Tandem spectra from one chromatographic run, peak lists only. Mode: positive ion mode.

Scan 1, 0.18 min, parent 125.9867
strong (>30%): 53.9385 56.9359 56.9645
weak (<5%): 101.6152

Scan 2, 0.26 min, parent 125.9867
strong (>30%): 40.9689 56.9645
medium (5-30%): 71.9284

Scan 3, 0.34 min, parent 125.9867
strong (>30%): 40.9696 84.9590
medium (5-30%): 67.9334

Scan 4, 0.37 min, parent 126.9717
strong (>30%): 55.9339 70.0633 75.0019 96.9599 109.0274
medium (5-30%): 40.9693 55.9206 81.0324 85.9648

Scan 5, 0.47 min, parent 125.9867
strong (>30%): 40.9695 67.9331 69.9342
medium (5-30%): 100.4321

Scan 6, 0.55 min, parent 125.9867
strong (>30%): 55.0173 55.9337 84.9602
medium (5-30%): 41.3195 96.2255

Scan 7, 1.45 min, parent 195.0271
strong (>30%): 195.0242
medium (5-30%): 109.9590 135.9928 150.0257 151.0083 154.0350 154.0556 156.0050 167.9807 176.9627 177.0313

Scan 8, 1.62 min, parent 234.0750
strong (>30%): 75.0620 83.0487 113.9606 117.0285 122.9697 146.9710 149.0559 174.9992 188.0713 198.9328 210.9693 217.0101 234.0736
medium (5-30%): 71.0479 124.9690 139.0405 146.9923

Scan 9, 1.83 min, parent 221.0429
strong (>30%): 203.0320 221.0415
medium (5-30%): 93.0119 126.9121 131.9168 141.0532 154.0209 204.9500
weak (<5%): 123.0484 175.0911

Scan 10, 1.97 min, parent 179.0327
strong (>30%): 41.0377 72.9363
medium (5-30%): 72.9785

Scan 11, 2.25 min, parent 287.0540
strong (>30%): 83.0481 160.9850 269.0129 287.0540
medium (5-30%): 107.0492 165.0197 178.9633 181.0222 205.0100 209.8716 214.1237 214.9995 223.0602 245.8948 251.0041 251.0553 269.0979
weak (<5%): 189.0988

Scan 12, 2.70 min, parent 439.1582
strong (>30%): 439.1561
medium (5-30%): 213.1230 277.1055 278.1075 421.0510
weak (<5%): 115.0738 140.1104 203.0533 254.9964 276.0992 291.0628 321.0721 326.1450 347.0680 397.1048 398.1181 421.1094 421.1497

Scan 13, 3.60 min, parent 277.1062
strong (>30%): 55.0534 55.9337 132.9032 133.9109 151.0379 199.9291 238.8728
medium (5-30%): 55.0025 127.8875 159.0815 164.0910 198.9298 201.0541

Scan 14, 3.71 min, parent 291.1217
strong (>30%): 189.0181 273.0402
medium (5-30%): 67.0173 137.0228 199.0848 229.0478 231.0284 245.0437 291.1221
weak (<5%): 109.0270 198.9326 228.9778

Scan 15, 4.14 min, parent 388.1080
strong (>30%): 115.0850 169.1238 173.0259 178.9655 199.0061 223.0083 230.0413 241.0139 242.9931 269.0135 271.1427 287.0201 290.0105 312.9857 347.1607
medium (5-30%): 183.0081 271.0229 347.1116

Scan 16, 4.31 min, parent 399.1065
strong (>30%): 121.0641 172.0862 193.0307 196.9744 222.9527 255.0336 273.0397 289.0345 299.0233 317.0319 337.1049 341.0663 355.1165 363.0795 399.1029
medium (5-30%): 136.0486 271.0909 287.0886

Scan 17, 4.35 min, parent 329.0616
strong (>30%): 60.9853 135.0440 177.0130 195.0232 267.0591
medium (5-30%): 105.0332 121.0216 133.0222 149.0177 151.0336 152.0038 167.0281 178.0204 179.0275 195.0814 223.0693 224.0424 239.0653

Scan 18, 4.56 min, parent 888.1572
strong (>30%): 610.0764 888.1547
medium (5-30%): 611.0851

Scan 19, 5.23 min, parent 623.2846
strong (>30%): 376.1629 524.2158
medium (5-30%): 317.1269 358.1535 377.1488 465.1778 525.2144 564.2501 623.2838
weak (<5%): 318.1131 577.2758

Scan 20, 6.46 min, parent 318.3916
strong (>30%): 60.0441 282.2788 300.2899

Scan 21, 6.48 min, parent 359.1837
strong (>30%): 359.1833
medium (5-30%): 308.1048
weak (<5%): 162.0191 202.1191 259.3126 333.0343

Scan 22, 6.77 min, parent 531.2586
strong (>30%): 57.0694 531.2587
medium (5-30%): 198.0564 340.2182 404.1950 435.7901 481.0199 503.2642
weak (<5%): 220.0282

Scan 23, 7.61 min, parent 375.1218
strong (>30%): 107.0852 287.0651 287.3109

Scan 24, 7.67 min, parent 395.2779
strong (>30%): 55.0533 194.9074
medium (5-30%): 146.9248 395.2814

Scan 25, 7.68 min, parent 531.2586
strong (>30%): 404.7903 503.2627 531.2556
medium (5-30%): 269.8009 339.9565 367.1403 410.1504 412.1847 439.1536 503.7875
weak (<5%): 528.6462

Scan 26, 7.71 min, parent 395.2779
strong (>30%): 73.0838 244.0284
medium (5-30%): 122.0613 235.2174

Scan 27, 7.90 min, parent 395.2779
strong (>30%): 171.1174 197.0286 286.9891
medium (5-30%): 106.0986 145.1040 147.9572

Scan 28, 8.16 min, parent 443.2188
strong (>30%): 182.0806 184.0749 383.1604
medium (5-30%): 125.0223 226.1222 365.1490
weak (<5%): 196.1118 337.1579

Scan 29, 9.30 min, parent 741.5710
strong (>30%): 381.2977 382.3013 383.3024 741.5688
weak (<5%): 401.2752

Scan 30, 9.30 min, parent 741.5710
strong (>30%): 381.2979 382.3008 383.3043 741.5681
medium (5-30%): 97.1001 123.1153 341.3091 401.2704 600.5087
weak (<5%): 95.0468 135.0112 249.2548 267.2645 345.2466 457.2919 475.3134 649.5349

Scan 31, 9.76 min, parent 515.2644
strong (>30%): 515.2616
medium (5-30%): 94.0615 148.0758 264.0699 396.1874 415.2128 487.2657
weak (<5%): 148.1421 340.1938 343.1302 367.2218

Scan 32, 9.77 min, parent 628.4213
strong (>30%): 60.0439 102.0905
medium (5-30%): 628.4204

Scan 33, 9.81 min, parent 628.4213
strong (>30%): 60.0442 102.0906
medium (5-30%): 628.4191

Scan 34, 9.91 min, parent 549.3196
strong (>30%): 98.0588 203.0118 286.1531 294.3144 549.3157
medium (5-30%): 117.0895 174.1288 175.0854 184.1111 185.2175 258.1564 287.1587 385.7405 401.2343

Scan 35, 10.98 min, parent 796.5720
strong (>30%): 60.0441 102.0908
medium (5-30%): 101.0695

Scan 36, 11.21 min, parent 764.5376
strong (>30%): 60.0439 102.0906 764.5354
medium (5-30%): 101.0700

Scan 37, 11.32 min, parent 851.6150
strong (>30%): 60.0440 101.0703
medium (5-30%): 59.0598

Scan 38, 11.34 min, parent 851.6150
strong (>30%): 101.0698 851.6133
medium (5-30%): 59.0595 60.0439 102.0908

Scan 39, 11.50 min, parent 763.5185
strong (>30%): 101.0700
medium (5-30%): 59.0597 60.0438 102.0902

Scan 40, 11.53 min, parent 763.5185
strong (>30%): 101.0699
medium (5-30%): 60.0439 102.0901 763.5171
weak (<5%): 59.0596

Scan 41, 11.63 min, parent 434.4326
strong (>30%): 186.2213
medium (5-30%): 57.0690 74.0962 130.1591

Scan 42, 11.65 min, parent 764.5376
strong (>30%): 101.0692 102.0902 764.5339
medium (5-30%): 60.0438
weak (<5%): 377.3218

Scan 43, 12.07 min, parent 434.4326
strong (>30%): 186.2207
medium (5-30%): 57.0692 130.1577

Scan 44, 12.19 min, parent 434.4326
strong (>30%): 130.1576 186.2212
medium (5-30%): 41.0377 57.0714

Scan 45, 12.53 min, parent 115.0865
strong (>30%): 68.6810

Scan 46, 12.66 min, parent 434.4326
strong (>30%): 186.2216
medium (5-30%): 57.0688 128.1419 130.1595

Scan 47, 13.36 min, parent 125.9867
strong (>30%): 40.9690 84.9587
medium (5-30%): 57.9338
weak (<5%): 67.0529

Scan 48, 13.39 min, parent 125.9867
strong (>30%): 40.9695 84.9377 84.9588
medium (5-30%): 57.9338

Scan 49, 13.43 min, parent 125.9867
strong (>30%): 84.9591
medium (5-30%): 40.9686 84.9367 98.9545

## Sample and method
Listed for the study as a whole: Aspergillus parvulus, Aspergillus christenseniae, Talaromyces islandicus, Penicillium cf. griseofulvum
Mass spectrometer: 6545 Q-TOF LC/MS
Data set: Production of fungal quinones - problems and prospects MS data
